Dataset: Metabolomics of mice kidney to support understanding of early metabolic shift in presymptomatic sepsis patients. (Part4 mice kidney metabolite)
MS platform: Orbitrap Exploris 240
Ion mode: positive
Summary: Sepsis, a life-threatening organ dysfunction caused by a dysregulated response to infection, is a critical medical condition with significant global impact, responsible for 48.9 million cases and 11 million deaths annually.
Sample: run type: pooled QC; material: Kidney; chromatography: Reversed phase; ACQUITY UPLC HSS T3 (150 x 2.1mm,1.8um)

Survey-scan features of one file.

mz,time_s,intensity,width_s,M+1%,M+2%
562.789,350,2.6e5,3,-,-
104.053,350,2.6e5,3,-,-
458.309,350,1.4e6,3,26,-
431.219,350,1.2e6,3,46,-
143.118,350,7.8e5,3,-,-
297.145,350,6.2e5,3,-,-
613.033,350,5.4e5,3,113,-
211.105,350,4.8e5,3,-,-
362.132,350,4.6e5,3,-,-
340.150,350,4.5e5,3,-,-
476.266,350,4.3e5,3,-,-
254.094,350,4.2e5,2,-,-
366.219,350,2.7e5,3,-,-
213.160,350,2.6e5,4,-,-
501.315,351,1.3e6,3,-,-
247.129,351,7.9e5,3,-,-
373.256,351,7.5e5,5,18,-
120.081,351,7.4e5,7,-,-
568.809,351,7.0e5,3,59,-
373.280,351,4.4e5,3,-,-
104.071,351,3.5e5,5,-,-
300.155,351,3.4e5,3,-,-
345.212,351,3.4e5,3,-,-
372.225,351,3.2e5,3,43,-
245.090,351,3.2e5,2,-,-
466.235,351,3.2e5,3,-,-
659.373,351,3.0e5,3,-,-
265.195,351,2.9e5,3,-,-
572.259,351,2.7e5,3,48,-
361.207,351,2.6e5,3,-,-
559.284,351,2.5e5,3,-,-
405.271,352,1.9e6,2,26,-
157.133,352,1.4e6,3,-,-
597.373,352,1.1e6,3,27,-
523.257,352,8.6e5,3,49,-
544.765,352,6.2e5,3,-,-
427.253,352,6.0e5,2,-,-
478.251,352,4.5e5,3,23,-
416.287,352,4.4e5,3,-,-
500.233,352,4.3e5,3,-,-
549.309,352,3.9e5,3,51,-
382.245,352,3.0e5,3,-,-
241.095,352,2.7e5,3,-,-
583.685,352,2.6e5,3,92,-
513.643,352,2.6e5,3,-,-
303.064,352,2.5e5,3,-,-
477.772,352,2.5e5,3,77,-
607.331,352,2.5e5,3,65,-
87.044,352,1.1e6,3,-,-
185.128,352,7.7e5,3,-,-
274.176,352,7.3e5,3,-,-
101.023,352,5.6e5,3,-,-
133.049,352,5.2e5,3,-,-
401.287,352,4.9e5,4,24,-
155.031,352,4.7e5,3,-,-
423.236,352,4.0e5,3,-,-
296.158,352,2.4e5,3,-,-
290.171,353,1.0e6,3,-,-
312.153,353,8.4e5,3,-,-
300.217,353,8.0e5,3,-,-
585.851,353,5.0e5,3,84,-
389.239,353,4.0e5,3,-,-
584.339,353,3.8e5,3,118,-
286.176,353,3.0e5,3,-,-
599.831,353,2.9e5,3,59,-
550.807,353,2.8e5,3,-,-
423.579,353,2.5e5,3,-,-
428.251,353,2.4e5,5,-,-
255.132,354,1.7e6,4,10,-
522.304,354,1.0e6,3,27,-
326.169,354,9.7e5,3,14,-
215.139,354,9.2e5,3,-,-
256.850,354,8.3e5,3,48,-
499.255,354,7.1e5,5,59,-
306.145,354,6.4e5,3,-,-
442.303,354,5.4e5,3,-,-
451.732,354,4.5e5,3,38,-
502.298,354,4.5e5,3,-,-
493.288,354,4.1e5,3,57,-
692.373,354,3.3e5,3,51,-
556.345,354,2.5e5,3,-,-
359.229,354,1.0e6,3,-,-
331.198,354,9.7e5,3,-,-
333.192,354,4.7e5,3,-,-
353.180,354,4.2e5,3,-,-
677.706,354,3.8e5,3,99,-
453.234,354,3.5e5,3,60,-
726.835,354,3.4e5,3,66,-
679.346,354,2.8e5,3,107,-
565.334,354,2.7e5,3,-,-
253.128,355,1.7e6,3,11,-
407.185,355,9.1e5,3,-,-
281.099,355,5.2e5,3,-,-
270.155,355,4.0e5,3,-,-
512.745,355,3.9e5,3,-,-
488.211,355,3.7e5,5,44,-
347.193,355,3.4e5,5,-,-
369.175,355,3.4e5,3,-,-
566.294,355,3.1e5,3,-,-
269.160,355,2.9e5,3,-,-
318.202,355,2.8e5,3,-,-
314.716,355,2.7e5,3,-,-
414.236,355,2.4e5,5,-,-
663.353,355,2.4e5,3,92,-
308.197,356,1.5e6,3,17,-
509.955,356,5.4e5,3,75,-
350.171,356,5.0e5,3,-,-
451.259,356,4.1e5,3,40,-
393.726,356,3.8e5,3,58,-
481.743,356,3.6e5,3,-,-
439.224,356,3.4e5,3,37,-
456.743,356,3.1e5,3,56,-
258.170,356,2.7e5,3,-,-
242.666,356,5.3e5,3,-,-
268.184,356,4.9e5,2,-,-
584.838,356,4.9e5,3,63,-
345.145,356,4.0e5,3,-,-
276.180,356,3.0e5,3,-,-
159.102,356,3.0e5,3,-,-
85.065,356,2.9e5,3,-,-
484.324,356,2.8e5,3,-,-
784.808,356,2.5e5,3,155,-
360.213,356,2.4e5,3,-,-
253.152,357,1.7e6,3,-,-
344.211,357,1.5e6,3,31,-
300.099,357,1.2e6,3,-,-
755.077,357,7.2e5,3,97,-
394.744,357,5.9e5,3,-,-
313.122,357,5.9e5,4,17,-
393.266,357,5.3e5,3,27,-
237.123,357,5.1e5,3,-,-
566.810,357,5.0e5,2,-,-
552.969,357,5.0e5,3,82,-
386.213,357,4.8e5,3,-,-
476.249,357,4.0e5,3,-,-
388.219,357,3.5e5,3,-,-
428.287,357,3.4e5,3,-,-
261.090,357,3.2e5,3,-,-
486.304,357,3.1e5,3,-,-
393.225,357,3.0e5,3,-,-
566.560,357,2.9e5,3,-,-
614.807,357,2.5e5,3,74,-
497.233,357,2.5e5,3,-,-
199.144,358,9.0e5,3,-,-
310.174,358,8.8e5,3,-,-
373.281,358,5.3e5,5,23,-
666.363,358,4.0e5,3,-,-
426.235,358,3.7e5,3,-,-
526.361,358,3.6e5,3,64,-
579.326,358,3.3e5,3,-,-
657.320,358,3.0e5,3,-,-
351.693,358,2.1e6,3,34,-
361.198,358,1.1e6,3,-,-
246.145,358,9.3e5,3,-,-
831.421,358,7.4e5,3,42,-
473.572,358,6.5e5,3,64,-
702.379,358,6.0e5,3,-,-
293.190,358,5.3e5,5,34,-
268.127,358,4.3e5,3,-,-
425.251,358,4.1e5,3,-,-
853.404,358,3.5e5,3,38,-
735.056,358,3.2e5,3,77,-
334.161,358,3.1e5,3,-,-
680.292,358,3.0e5,3,-,-
406.243,358,3.0e5,3,-,-
419.226,358,2.8e5,3,-,-
429.242,359,2.0e6,3,74,-
283.126,359,6.6e5,3,-,-
542.293,359,5.3e5,3,33,-
542.042,359,5.2e5,3,-,-
503.543,359,4.4e5,3,-,-
460.276,359,4.2e5,3,-,-
503.794,359,4.1e5,3,-,-
709.855,359,4.0e5,3,82,-
541.791,359,3.5e5,2,50,-
601.335,359,3.5e5,5,30,-
444.293,359,3.0e5,5,-,-
403.255,359,2.7e5,3,-,-
290.171,359,2.6e5,5,-,-
405.271,360,1.8e6,2,-,-
255.132,360,9.8e5,3,-,-
580.620,360,9.2e5,3,83,-
462.238,360,8.8e5,3,-,-
658.342,360,5.3e5,3,103,-
335.188,360,5.3e5,3,-,-
722.053,360,4.8e5,3,118,-
332.218,360,4.7e5,3,-,-
870.928,360,2.6e5,2,-,-
188.092,360,2.5e5,4,-,-
364.755,360,1.2e6,3,-,-
576.020,360,8.0e5,3,80,-
256.175,360,7.7e5,3,-,-
251.106,360,7.0e5,3,-,-
133.086,360,5.3e5,3,-,-
215.139,360,4.2e5,3,-,-
120.065,360,2.6e5,3,-,-
267.134,361,1.8e6,3,-,-
274.212,361,1.5e6,3,-,-
219.134,361,1.3e6,3,-,-
538.810,361,1.3e6,3,51,-
304.187,361,8.7e5,3,-,-
317.179,361,7.5e5,4,61,-
269.111,361,4.7e5,3,-,-
229.118,361,4.7e5,3,-,-
359.229,361,4.5e5,3,-,-
201.123,361,3.8e5,3,-,-
625.859,361,2.8e5,3,-,-
381.211,361,2.4e5,3,-,-
302.207,362,1.1e6,3,-,-
575.818,362,1.0e6,3,57,-
648.689,362,7.3e5,3,105,-
178.134,362,5.9e5,3,-,-
401.287,362,5.3e5,4,-,-
695.068,362,4.9e5,3,-,-
384.214,362,4.9e5,3,-,-
326.169,362,4.9e5,4,-,-
351.243,362,3.7e5,4,82,-
439.224,362,3.6e5,5,-,-
171.113,362,3.3e5,3,-,-
728.874,362,3.2e5,3,-,-
293.117,362,2.9e5,3,-,-
324.190,362,2.8e5,3,-,-
653.796,362,2.8e5,3,-,-
486.254,362,2.8e5,3,-,-
373.245,362,1.8e6,3,19,-
296.158,362,9.2e5,3,-,-
581.869,362,5.7e5,3,64,-
434.249,362,5.2e5,3,-,-
455.741,362,4.6e5,3,43,-
553.802,362,4.5e5,3,65,-
474.292,362,3.7e5,3,-,-
221.096,362,3.3e5,3,-,-
526.827,362,3.3e5,3,-,-
728.096,362,3.0e5,3,112,-
433.914,362,2.9e5,3,-,-
332.182,362,2.6e5,5,-,-
571.316,362,2.6e5,3,-,-
292.133,363,9.0e5,3,-,-
257.093,363,6.3e5,3,-,-
104.053,363,4.8e5,3,-,-
430.303,363,3.8e5,3,-,-
570.349,363,3.7e5,3,-,-
313.186,363,3.5e5,4,-,-
771.155,363,3.4e5,3,-,-
306.179,363,3.4e5,3,-,-
428.525,363,2.8e5,3,-,-
398.738,363,2.8e5,3,-,-
375.188,363,2.4e5,3,-,-
395.227,363,2.4e5,3,-,-
260.161,364,1.3e6,3,-,-
570.697,364,9.5e5,3,96,-
275.100,364,8.0e5,3,-,-
502.786,364,6.5e5,3,43,-
451.267,364,6.4e5,3,-,-
442.757,364,6.2e5,2,-,-
597.763,364,5.7e5,3,-,-
617.554,364,5.4e5,3,-,-
456.767,364,5.1e5,3,50,-
242.150,364,5.0e5,3,-,-
453.258,364,4.8e5,3,-,-
501.340,364,4.6e5,3,-,-
643.341,364,4.6e5,2,-,-
317.147,364,4.3e5,3,-,-
428.275,364,3.5e5,3,84,-
819.448,364,2.6e5,3,-,-
479.296,364,2.6e5,4,76,-
282.143,364,2.6e5,5,-,-
404.920,364,1.6e6,3,71,-
822.736,364,9.8e5,3,150,-
491.259,364,8.3e5,2,-,-
244.154,364,8.0e5,3,-,-
536.828,364,5.7e5,3,-,-
612.721,364,5.2e5,3,-,-
116.071,364,4.8e5,17,-,-
592.817,364,3.3e5,3,-,-
700.066,364,3.1e5,3,90,-
617.304,364,3.1e5,3,95,-
687.713,364,3.0e5,3,-,-
803.728,364,2.9e5,3,132,-
613.056,364,2.8e5,3,-,-
135.102,364,2.5e5,8,-,-
656.391,365,1.4e6,3,74,-
302.111,365,1.3e6,3,-,-
574.831,365,1.2e6,4,63,-
352.187,365,7.5e5,3,-,-
605.693,365,6.7e5,3,88,-
263.103,365,5.6e5,3,-,-
515.282,365,4.9e5,3,-,-
336.159,365,4.2e5,5,-,-
537.265,365,4.0e5,3,-,-
471.256,365,3.1e5,3,-,-
679.022,365,2.9e5,3,-,-
575.293,365,2.5e5,6,-,-
383.190,365,2.4e5,4,-,-
300.199,366,1.9e6,4,33,-
386.719,366,1.2e6,3,38,-
584.304,366,1.0e6,3,-,-
571.286,366,8.1e5,3,52,-
511.250,366,7.6e5,3,-,-
609.848,366,7.4e5,3,70,-
349.697,366,5.7e5,3,-,-
614.342,366,5.4e5,3,109,-
447.738,366,5.0e5,3,-,-
361.209,366,4.6e5,3,-,-
407.266,366,4.4e5,3,-,-
374.169,366,4.3e5,3,-,-
529.346,366,3.4e5,4,-,-
328.161,366,2.9e5,3,-,-
86.096,366,1.9e6,2,-,-
599.391,366,1.8e6,3,35,-
630.863,366,1.4e6,3,66,-
420.911,366,1.2e6,3,57,-
213.160,366,1.1e6,3,-,-
354.200,366,1.1e6,3,-,-
586.340,366,6.8e5,3,75,-
314.207,366,4.4e5,3,-,-
316.127,366,4.1e5,3,-,-
449.261,366,3.2e5,7,-,-
613.330,366,3.0e5,2,-,-
388.255,366,2.6e5,3,-,-
676.358,367,2.0e6,3,58,-
247.165,367,1.9e6,3,-,-
359.265,367,1.6e6,3,17,-
461.334,367,1.1e6,3,-,-
574.329,367,8.4e5,3,-,-
261.145,367,5.6e5,3,-,-
277.118,367,3.7e5,3,-,-
185.165,367,3.3e5,5,-,-
222.149,367,3.0e5,3,-,-
668.029,367,2.8e5,5,-,-
700.692,367,2.6e5,3,88,-
575.703,367,2.5e5,3,70,-
433.302,367,2.5e5,5,-,-
290.171,368,1.6e6,3,13,-
502.290,368,1.5e6,3,52,-
223.108,368,1.3e6,3,-,-
83.049,368,1.2e6,3,-,-
348.177,368,1.1e6,3,-,-
601.331,368,9.2e5,3,61,-
393.221,368,8.1e5,3,-,-
670.020,368,6.1e5,3,108,-
458.309,368,4.7e5,3,-,-
322.176,368,4.5e5,3,-,-
507.309,368,4.4e5,3,-,-
656.680,368,2.7e5,3,-,-
576.336,368,2.6e5,3,-,-
113.096,368,2.5e5,5,-,-
640.839,368,1.3e6,3,79,-
276.134,368,1.3e6,3,13,-
556.831,368,1.0e6,3,61,-
401.251,368,1.0e6,3,-,-
414.236,368,9.5e5,3,60,-
132.102,368,8.7e5,3,-,-
283.176,368,8.4e5,3,-,-
225.121,368,6.8e5,5,-,-
484.733,368,6.6e5,3,52,-
212.089,368,6.5e5,3,-,-
408.235,368,6.5e5,3,-,-
158.081,368,6.1e5,3,-,-
164.074,368,5.1e5,3,-,-
600.857,368,4.3e5,3,-,-
285.124,368,3.7e5,3,-,-
656.879,368,3.6e5,3,-,-
616.367,368,2.9e5,3,-,-
507.245,368,2.8e5,5,-,-
474.293,369,1.9e6,3,-,-
585.292,369,1.5e6,3,82,-
262.119,369,1.4e6,3,-,-
227.079,369,1.3e6,3,-,-
374.169,369,1.2e6,3,-,-
314.181,369,1.1e6,3,-,-
146.060,369,1.1e6,3,-,-
677.390,369,1.0e6,3,108,-
628.360,369,9.4e5,3,61,-
190.107,369,9.3e5,3,-,-
297.154,369,8.6e5,3,-,-
602.334,369,8.4e5,3,61,-
405.217,369,8.0e5,3,-,-
508.275,369,7.2e5,3,22,-
172.097,369,6.4e5,3,-,-
557.294,369,5.6e5,3,-,-
508.544,369,5.6e5,3,-,-
684.783,369,5.3e5,3,152,-
563.796,369,4.7e5,3,-,-
698.731,369,4.6e5,3,97,-
331.198,369,4.2e5,5,-,-
245.092,369,4.0e5,3,-,-
159.092,369,4.0e5,2,-,-
508.795,369,3.9e5,3,-,-
877.434,369,3.5e5,3,102,-
622.331,369,3.5e5,4,-,-
435.273,369,3.5e5,4,-,-
487.240,369,3.4e5,2,-,-
598.350,369,3.4e5,3,-,-
305.022,369,3.0e5,3,-,-
508.295,369,3.0e5,3,-,-
830.194,369,2.9e5,3,-,-
76.039,369,2.9e5,4,-,-
253.152,370,1.7e6,6,-,-
644.337,370,1.4e6,3,37,14
